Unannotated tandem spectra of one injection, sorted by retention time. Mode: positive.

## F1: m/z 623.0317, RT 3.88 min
623.0321 100
540.0038 92
477.9849 36
558.0160 32
475.9875 22
455.9824 21
393.9626 17
415.9648 13
331.9441 12
413.9706 11
541.0061 9
351.9513 8
289.9295 6
457.9773 5
353.9472 5
287.9335 4
290.9134 4
269.9239 4

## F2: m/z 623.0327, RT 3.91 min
623.0319 100
540.0043 78
477.9848 34
558.0149 30
393.9623 19
475.9918 19
455.9832 18
415.9660 12
413.9714 11
331.9433 9
541.0065 9
351.9511 8
289.9316 6
457.9810 5
329.9462 4
353.9459 4
352.9343 4
269.9234 4
125.9657 4
373.9552 4

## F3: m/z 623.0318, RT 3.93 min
623.0319 100
540.0042 80
477.9857 31
558.0148 27
475.9890 18
393.9641 18
455.9825 17
413.9713 12
415.9678 11
331.9425 11
541.0074 10
351.9513 7
373.9577 4
353.9481 4
269.9236 4
289.9319 4

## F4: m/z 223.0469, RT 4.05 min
208.9943 100
207.0139 89
190.9821 66
208.0143 17
209.9923 11
191.9830 8
169.0126 7
188.9999 7
210.9935 7
151.0011 5
192.9821 5
73.0153 5
194.9773 4

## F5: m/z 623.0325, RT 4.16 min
322.0942 100
323.0976 17

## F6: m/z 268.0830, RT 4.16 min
268.0830 100
184.0924 58
212.0892 52
185.0954 9
213.0920 7
196.0925 3

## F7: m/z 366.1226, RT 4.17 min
366.1229 100
323.0963 88
322.0932 51
268.0812 23
324.1015 14
334.0897 11
364.0793 9
328.0896 8
319.0890 7
338.0939 6
212.0878 6
316.0796 5

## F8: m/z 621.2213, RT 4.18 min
322.0943 100
323.0975 19
540.0034 9

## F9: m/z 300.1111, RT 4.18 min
268.0829 100
269.0861 15
212.0894 12
184.0924 6

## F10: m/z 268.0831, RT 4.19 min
268.0831 100
184.0927 87
212.0892 60
185.0950 14
213.0920 6
156.0578 5
196.0947 5

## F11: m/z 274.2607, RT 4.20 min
274.2604 100
256.2497 19
106.0592 11
88.0459 9
102.0637 4
230.2312 4
257.2529 3
70.0332 3
212.2186 2
191.0668 1
233.1158 1

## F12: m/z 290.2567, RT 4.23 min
242.2323 100
290.2560 43
88.0463 16
243.2364 13
118.0599 8
272.2442 6

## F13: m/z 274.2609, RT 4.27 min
274.2600 100
254.2324 95
256.2472 21
255.2365 21
191.0639 16
91.0240 15
100.0470 14
218.0954 13
117.0460 13
105.0421 12
205.0855 12
272.2435 9
203.0667 9
88.0457 9
212.2195 8
106.0597 8
86.0283 7
102.0620 7
233.1191 7
221.0989 5
235.1490 5
192.0744 4

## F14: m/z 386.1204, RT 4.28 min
229.0919 100
230.0990 41
386.1191 40
231.1064 28
215.0759 11
125.0330 9
293.0568 7
232.1099 6
202.0788 6
320.1363 5
108.0167 5
92.0228 4

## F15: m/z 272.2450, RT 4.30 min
254.2323 100
100.0490 21
272.2433 21
88.0462 14
255.2416 13
256.2527 9
86.0309 8
172.0558 7

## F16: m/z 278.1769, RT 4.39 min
191.0663 100
233.1167 73
117.0431 66
91.0251 59
205.0824 56
278.1756 55
105.0423 54
218.0924 53
204.0744 38
155.0641 37
203.0683 29
179.0645 27
129.0458 22
178.0547 18
234.1203 17
192.0716 15
217.0846 14
219.0960 13
92.0304 12
115.0268 11
193.0829 8
106.0451 7

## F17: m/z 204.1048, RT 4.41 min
184.0929 100
158.0940 66
98.0680 38
156.0569 23
128.0376 22
88.0077 14
84.9697 13

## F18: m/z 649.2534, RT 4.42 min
336.1113 100
337.1136 50
342.1073 15
333.1021 12
489.6733 10
490.1750 7
338.1163 5

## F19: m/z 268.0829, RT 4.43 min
268.0828 100
184.0923 57
212.0893 50
185.0956 7
213.0926 6
196.0930 3

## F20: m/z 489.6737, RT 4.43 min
342.1075 100
333.1022 55
328.0914 28
489.6736 22
319.0862 12
343.1103 11
314.0750 9
268.0832 8
334.1041 6

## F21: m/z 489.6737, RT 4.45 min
342.1076 100
333.1024 44
328.0914 31
489.6734 13
319.0862 11
343.1104 11
314.0752 11
268.0833 9
334.1046 5

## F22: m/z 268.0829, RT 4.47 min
268.0831 100
184.0925 65
212.0895 51
213.0930 7
185.0959 6
196.0935 4

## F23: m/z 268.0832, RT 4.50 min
268.0830 100
212.0890 75
184.0920 53
185.0947 8
213.0933 8
197.0636 6
196.0934 5
156.0589 5
240.0874 4

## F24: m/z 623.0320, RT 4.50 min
623.0328 100
540.0045 73
477.9843 30
558.0151 26
475.9895 15
393.9638 15
413.9693 12
331.9450 11
455.9846 11
336.1107 9
415.9662 9
541.0065 8
351.9525 5
457.9774 5
289.9324 4
559.0190 4

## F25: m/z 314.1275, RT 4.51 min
268.0829 100
269.0863 15
212.0893 12
184.0924 4

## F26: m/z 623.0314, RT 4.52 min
623.0322 100
540.0044 86
477.9855 32
558.0160 25
475.9872 16
393.9625 15
455.9828 12
331.9431 9
415.9671 9
413.9697 9
541.0046 8
336.1104 8
351.9510 6
289.9295 5
457.9787 5
478.9804 4
373.9551 4

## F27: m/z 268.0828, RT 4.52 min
268.0822 100
212.0893 55
184.0929 55
196.0956 6
213.0895 5
185.0958 4
136.0376 4
226.2386 3
181.0679 2
156.0585 2

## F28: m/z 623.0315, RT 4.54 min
623.0322 100
540.0048 80
477.9846 28
558.0142 28
475.9891 17
393.9623 17
455.9818 16
415.9650 12
413.9691 12
541.0054 9
331.9445 9
351.9512 7
336.1114 6
457.9764 5
373.9539 5
353.9455 4
478.9821 4
289.9312 4
290.9129 4

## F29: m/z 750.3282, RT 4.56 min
336.1106 100
437.1881 35
337.1132 19
438.1920 13

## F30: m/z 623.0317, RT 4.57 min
623.0313 100
540.0036 88
477.9844 30
558.0140 28
393.9630 21
475.9894 19
455.9831 17
336.1087 17
415.9663 12
413.9700 12
541.0087 10
331.9446 8
351.9500 6
457.9774 6
289.9304 6
478.9819 5
353.9478 5
395.9590 5

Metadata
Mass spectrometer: impact HD
Run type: pooled QC
Data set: Mount Pisgah Mushrooms 2019 Samples
